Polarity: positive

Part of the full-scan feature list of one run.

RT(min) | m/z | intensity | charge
8.92 | 243.878 | 3.8e1 | -
8.93 | 140.951 | 8.3e1 | -
8.93 | 142.986 | 5.0e1 | -
8.95 | 182.960 | 6.6e1 | -
8.96 | 125.961 | 4.9e1 | -
8.96 | 157.999 | 2.3e1 | -
8.97 | 289.289 | 3.4e1 | -
8.97 | 114.954 | 3.0e1 | -
8.98 | 156.990 | 2.7e1 | -
8.98 | 297.083 | 2.5e1 | -
8.99 | 153.958 | 2.3e1 | -
9.00 | 111.519 | 7.7e1 | -
9.00 | 112.514 | 3.8e1 | -
9.01 | 102.127 | 2.3e1 | -
9.01 | 149.931 | 9.4e1 | -
9.02 | 149.022 | 1.0e2 | -
9.02 | 119.956 | 2.8e1 | -
9.03 | 174.957 | 2.8e1 | -
9.03 | 188.971 | 2.4e1 | -
9.04 | 147.931 | 9.5e1 | -
9.05 | 140.990 | 9.7e1 | -
9.05 | 100.956 | 4.0e1 | -
9.05 | 112.516 | 2.8e1 | -
9.06 | 482.161 | 5.6e1 | 2
9.07 | 114.959 | 3.8e1 | -
9.07 | 185.920 | 2.4e1 | -
9.08 | 481.659 | 9.6e1 | 1
9.09 | 158.960 | 6.0e1 | -
9.09 | 141.956 | 5.0e1 | -
9.10 | 140.995 | 8.6e1 | -
9.10 | 277.177 | 4.3e1 | -
9.10 | 100.960 | 3.4e1 | -
9.10 | 297.079 | 2.6e1 | -
9.11 | 174.958 | 2.6e1 | -
9.11 | 153.956 | 2.3e1 | -
9.12 | 392.135 | 2.4e1 | -
9.12 | 147.933 | 9.8e1 | -
9.13 | 108.514 | 3.0e1 | -
9.13 | 153.961 | 2.8e1 | -
9.13 | 102.091 | 2.6e1 | -
9.14 | 140.953 | 7.2e1 | -
9.15 | 142.990 | 4.2e1 | -
9.15 | 133.930 | 3.7e1 | -
9.16 | 101.071 | 3.6e1 | -
9.16 | 172.168 | 2.8e1 | -
9.17 | 243.882 | 5.3e1 | -
9.18 | 100.956 | 3.0e1 | -
9.19 | 119.958 | 2.7e1 | -
9.21 | 139.986 | 6.9e1 | -
9.21 | 101.068 | 3.3e1 | -
9.22 | 142.986 | 4.4e1 | -
9.22 | 141.955 | 4.2e1 | -
9.23 | 277.173 | 3.7e1 | -
9.23 | 481.662 | 7.2e1 | -
9.24 | 140.993 | 7.9e1 | -
9.24 | 145.952 | 7.3e1 | -
9.25 | 108.907 | 2.8e1 | -
9.27 | 182.960 | 7.2e1 | -
9.27 | 243.879 | 5.2e1 | -
9.27 | 178.988 | 5.2e1 | -
9.28 | 125.964 | 6.3e1 | -
9.29 | 158.959 | 5.3e1 | -
9.29 | 313.900 | 2.6e1 | -
9.29 | 133.973 | 5.1e1 | -
9.30 | 141.986 | 3.3e1 | -
9.30 | 114.955 | 3.3e1 | -
9.31 | 186.974 | 6.8e1 | -
9.32 | 174.955 | 3.3e1 | -
9.32 | 187.923 | 3.0e1 | -
9.33 | 102.127 | 2.9e1 | -
9.34 | 297.080 | 3.2e1 | -
9.34 | 327.000 | 2.4e1 | -
9.35 | 243.882 | 5.2e1 | -
9.35 | 114.960 | 2.7e1 | -
9.37 | 186.977 | 6.0e1 | -
9.37 | 140.949 | 5.6e1 | -
9.37 | 101.070 | 4.7e1 | -
9.39 | 108.906 | 2.6e1 | -
9.40 | 114.955 | 3.3e1 | -
9.40 | 391.280 | 2.5e1 | -
9.42 | 139.988 | 6.6e1 | -
9.42 | 113.014 | 3.2e1 | -
9.43 | 158.959 | 5.6e1 | -
9.43 | 124.958 | 2.5e1 | -
9.44 | 106.905 | 2.7e1 | -
9.45 | 158.962 | 6.4e1 | -
9.45 | 156.986 | 3.5e1 | -
9.46 | 316.279 | 9.5e1 | -
9.47 | 113.965 | 3.8e1 | -
9.48 | 114.958 | 3.3e1 | -
9.49 | 142.988 | 3.8e1 | -
9.49 | 141.981 | 3.3e1 | -
9.50 | 186.978 | 7.1e1 | -
9.50 | 140.951 | 7.1e1 | -
9.54 | 141.986 | 2.4e1 | -
9.56 | 243.879 | 5.7e1 | -
9.56 | 102.091 | 2.6e1 | -
9.56 | 156.989 | 2.5e1 | -
9.57 | 140.993 | 8.7e1 | -
9.57 | 114.956 | 3.8e1 | -
